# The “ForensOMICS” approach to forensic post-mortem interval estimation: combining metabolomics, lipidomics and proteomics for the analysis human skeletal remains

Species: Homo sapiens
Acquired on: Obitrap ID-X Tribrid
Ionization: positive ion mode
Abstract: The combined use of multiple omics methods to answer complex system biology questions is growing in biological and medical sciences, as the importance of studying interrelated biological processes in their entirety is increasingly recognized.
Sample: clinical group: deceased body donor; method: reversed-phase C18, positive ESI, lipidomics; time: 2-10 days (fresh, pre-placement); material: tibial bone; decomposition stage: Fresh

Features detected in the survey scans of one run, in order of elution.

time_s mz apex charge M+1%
190 1028.7601 6.2e5 1 63
190 982.7166 6.0e5 - -
190 782.5789 5.8e5 1 68
190 674.5199 5.8e5 - -
190 1019.7568 5.7e5 - -
190 1013.6919 5.4e5 - -
190 804.5694 5.4e5 - -
190 487.3627 5.2e5 - -
192 572.4541 2.8e6 1 38
192 656.5330 1.7e6 1 47
192 452.5209 1.5e6 1 27
192 1170.8583 1.4e6 - -
192 886.6623 1.0e6 - -
192 674.4855 9.9e5 1 33
192 724.5375 8.1e5 - -
192 481.3908 8.0e5 - -
192 680.5118 7.7e5 - -
192 654.4958 7.6e5 - -
192 1012.7657 7.2e5 - -
192 1026.7454 6.6e5 - -
192 1173.8082 6.5e5 1 54
192 607.4600 6.3e5 2 61
192 970.7546 5.4e5 1 43
193 545.4624 5.6e5 - -
193 509.3852 1.5e6 - -
193 516.4275 1.1e6 1 35
196 1082.8064 9.4e5 - -
196 612.5062 8.3e5 1 44
196 413.3255 6.2e5 - -
196 524.4326 6.0e5 1 30
196 436.4014 5.2e5 - -
198 665.4985 1.3e6 1 48
198 1085.7549 1.0e6 1 58
198 1042.7369 5.7e5 - -
199 688.5011 1.8e6 - -
199 660.5087 6.8e5 - -
200 716.5303 9.5e5 1 52
200 542.4433 9.0e5 1 41
200 708.5431 5.7e5 - -
200 714.5532 8.9e5 1 52
200 568.4802 6.6e5 1 43
202 660.5430 2.7e6 - -
202 688.5731 2.1e6 1 43
202 714.5170 1.8e6 1 45
202 742.5484 8.9e5 1 55
202 463.3804 7.0e5 - -
202 368.3178 5.8e5 - -
204 661.5464 1.4e6 - -
204 530.4433 2.8e6 1 37
204 502.4124 1.2e6 1 38
204 467.3753 7.9e5 - -
204 507.3679 5.9e5 - -
205 816.6214 5.6e5 - -
208 528.4279 2.4e6 1 37
208 712.5742 2.3e6 1 46
208 696.5789 2.0e6 1 37
208 691.5138 1.8e6 1 49
208 686.5222 1.7e6 1 51
208 422.3861 1.2e6 1 20
208 842.6364 1.1e6 1 43
208 582.4745 1.1e6 1 42
208 493.3909 1.1e6 1 30
208 712.5380 1.0e6 1 52
208 685.5462 9.9e5 - -
208 524.4541 9.9e5 1 26
208 533.3835 9.3e5 1 50
208 633.5111 8.9e5 1 40
208 858.1026 8.4e5 - -
208 1022.7863 7.6e5 1 68
208 1020.7720 7.5e5 1 66
208 740.5692 7.1e5 1 35
208 658.4879 6.8e5 - -
208 738.5535 6.5e5 1 51
208 880.1157 6.4e5 - -
208 672.4940 6.4e5 - -
208 922.6990 6.0e5 1 41
208 728.5689 6.0e5 1 49
208 844.0871 5.7e5 - -
208 814.5773 5.6e5 - -
208 533.4219 5.2e5 - -
211 684.5066 6.6e5 - -
211 702.2157 1.2e6 1 67
211 730.2471 1.0e6 1 66
211 461.3652 7.2e5 2 36
211 846.6299 5.6e5 - -
214 830.6367 3.6e6 1 50
214 858.6650 1.2e6 1 47
214 480.4278 6.5e5 - -
214 828.6581 6.4e5 - -
214 862.6753 6.0e5 - -
217 861.6719 2.2e6 - -
217 884.6833 9.5e5 1 54
217 700.5374 2.9e6 1 38
217 672.5058 2.0e6 - -
217 672.5414 7.6e5 1 43
217 861.6085 7.3e5 - -
217 1004.7747 6.9e5 - -
217 1168.8529 6.6e5 - -
217 552.4279 5.5e5 - -
221 698.5221 2.2e6 - -
221 726.5538 2.0e6 1 52
221 669.5514 1.5e6 - -
221 698.5583 8.3e5 - -
221 641.5198 7.4e5 - -
221 540.3257 6.5e5 1 34
221 670.5270 5.7e5 - -
222 1002.7575 5.3e5 - -
223 668.5480 3.4e6 - -
223 395.3648 1.1e6 - -
223 510.4383 7.3e5 - -
224 436.3439 1.7e6 1 27
224 391.2862 1.5e6 1 21
224 452.3965 1.0e6 - -
224 375.3488 9.0e5 - -
224 420.4067 8.4e5 - -
224 422.3860 8.2e5 - -
224 466.4121 8.2e5 - -
224 408.3703 8.0e5 - -
224 378.3598 7.9e5 - -
224 978.7619 6.6e5 1 63
225 694.5637 2.1e6 1 38
225 962.6747 8.3e5 1 94
225 728.6040 5.7e5 - -
225 645.4700 3.1e6 - -
225 666.5324 2.2e6 1 37
225 640.5164 1.8e6 - -
225 934.6426 1.5e6 1 58
225 699.5253 9.6e5 - -
225 872.6444 8.4e5 - -
225 974.7292 7.0e5 - -
225 714.5890 6.6e5 - -
225 832.6003 5.5e5 - -
226 796.5952 5.8e5 - -
227 700.5731 5.9e5 - -
228 774.5655 1.0e6 - -
228 605.4791 6.0e5 - -
228 854.6360 2.7e6 1 48
228 859.5918 2.3e6 - -
228 861.6070 2.2e6 1 54
228 996.7711 2.1e6 - -
228 812.6257 2.0e6 - -
228 828.6204 1.8e6 1 54
228 985.7352 1.7e6 - -
228 1012.7662 1.6e6 - -
228 972.7717 1.6e6 1 81
228 993.7280 1.4e6 - -
228 416.3754 1.4e6 1 27
228 646.4738 1.3e6 - -
228 705.5300 1.3e6 1 54
228 852.6204 1.3e6 - -
228 703.4769 1.3e6 - -
228 643.4562 1.3e6 1 40
228 970.7557 1.2e6 - -
228 826.6045 1.2e6 - -
228 984.7320 1.2e6 - -
228 844.6068 1.2e6 - -
228 789.5503 1.2e6 - -
228 821.5733 1.1e6 - -
228 887.6209 1.1e6 - -
228 1028.7593 1.1e6 1 44
228 665.4984 1.1e6 - -
228 1007.7070 1.1e6 - -
228 842.6358 1.1e6 - -
228 990.7247 1.0e6 - -
228 638.5012 1.0e6 - -
228 782.5791 1.0e6 1 36
228 831.5604 9.8e5 - -
228 692.5166 9.7e5 - -
228 982.7155 9.7e5 - -
228 847.5922 9.3e5 - -
228 705.4921 9.2e5 - -
228 631.4950 9.2e5 1 39
228 998.7070 9.1e5 - -
228 987.7526 9.0e5 1 93
228 965.7128 8.8e5 - -
228 1026.7443 8.6e5 1 75
228 1013.6921 8.6e5 - -
228 864.6224 8.6e5 - -
228 831.5984 8.3e5 - -
228 870.6297 8.3e5 - -
228 798.6107 8.1e5 1 45
228 955.7471 8.0e5 1 42
228 873.6080 7.8e5 - -
228 724.5382 7.5e5 - -
228 822.6104 7.4e5 1 37
228 1000.7995 7.2e5 - -
228 729.4934 7.1e5 - -
228 809.5983 7.1e5 - -
228 804.5689 6.5e5 - -
228 573.4143 6.3e5 - -
228 876.6242 6.2e5 - -
228 892.6531 6.2e5 - -
228 884.6447 6.2e5 1 64
228 877.6020 6.0e5 - -
228 805.5800 5.9e5 1 69
228 803.5659 5.9e5 - -
228 1035.7372 5.8e5 - -
228 621.4729 5.8e5 - -
228 1024.7288 5.8e5 1 88
228 956.6980 5.6e5 - -
